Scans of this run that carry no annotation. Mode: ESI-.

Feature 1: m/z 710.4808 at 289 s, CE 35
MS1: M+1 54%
strong (>30%): 136.900 137.079 141.853 212.046 382.661 385.809

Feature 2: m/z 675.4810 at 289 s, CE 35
strong (>30%): 86.887 134.983 247.966 271.727 278.801 424.706

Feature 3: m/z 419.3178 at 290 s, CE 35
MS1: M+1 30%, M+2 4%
strong (>30%): 89.024 357.282
medium (5-30%): 94.052 181.172 230.052 249.024 259.928 263.877

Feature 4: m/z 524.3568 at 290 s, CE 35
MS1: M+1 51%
strong (>30%): 72.055 80.995 127.061 244.222 258.007 439.059 506.770

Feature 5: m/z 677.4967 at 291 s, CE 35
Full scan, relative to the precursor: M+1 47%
strong (>30%): 106.117 187.925 395.262 434.932 645.375 656.692

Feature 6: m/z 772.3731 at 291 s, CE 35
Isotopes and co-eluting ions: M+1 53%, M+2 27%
strong (>30%): 100.933 115.920 158.974 462.283 594.380 726.477
medium (5-30%): 99.103 126.944 140.814 173.880 197.074 227.929 245.279 547.576

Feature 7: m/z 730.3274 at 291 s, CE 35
strong (>30%): 100.933 115.921 158.976 462.289 552.339 594.384 684.433
medium (5-30%): 96.983 351.654

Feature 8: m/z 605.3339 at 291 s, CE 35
strong (>30%): 100.933 115.920 158.975
medium (5-30%): 172.969 297.297 360.304

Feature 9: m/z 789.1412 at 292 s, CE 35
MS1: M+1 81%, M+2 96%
strong (>30%): 98.980 100.933 117.042 131.139 177.870 223.027 237.109 359.028

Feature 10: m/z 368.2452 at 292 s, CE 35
strong (>30%): 224.076 296.096 324.091
medium (5-30%): 88.015 88.934 93.964 156.998 183.050 199.044 236.039 248.291 264.033 268.066 363.299

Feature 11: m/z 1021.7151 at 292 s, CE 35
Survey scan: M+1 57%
strong (>30%): 108.969 162.209 186.796 190.807 239.839 296.144 408.985 453.368 598.319 703.554 707.323 817.238

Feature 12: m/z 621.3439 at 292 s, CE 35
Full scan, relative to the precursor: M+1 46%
strong (>30%): 100.933 115.920 158.975
medium (5-30%): 108.102 160.000 163.867 211.073 255.748 291.718 349.920 406.390 436.736

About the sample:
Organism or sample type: Homo sapiens
Mass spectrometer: Obitrap ID-X Tribrid
Decomposition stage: Fresh
Material: tibial bone
Time: 2-10 days (fresh, pre-placement)
Method: HILIC, negative ESI, metabolomics
Clinical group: deceased body donor
Study: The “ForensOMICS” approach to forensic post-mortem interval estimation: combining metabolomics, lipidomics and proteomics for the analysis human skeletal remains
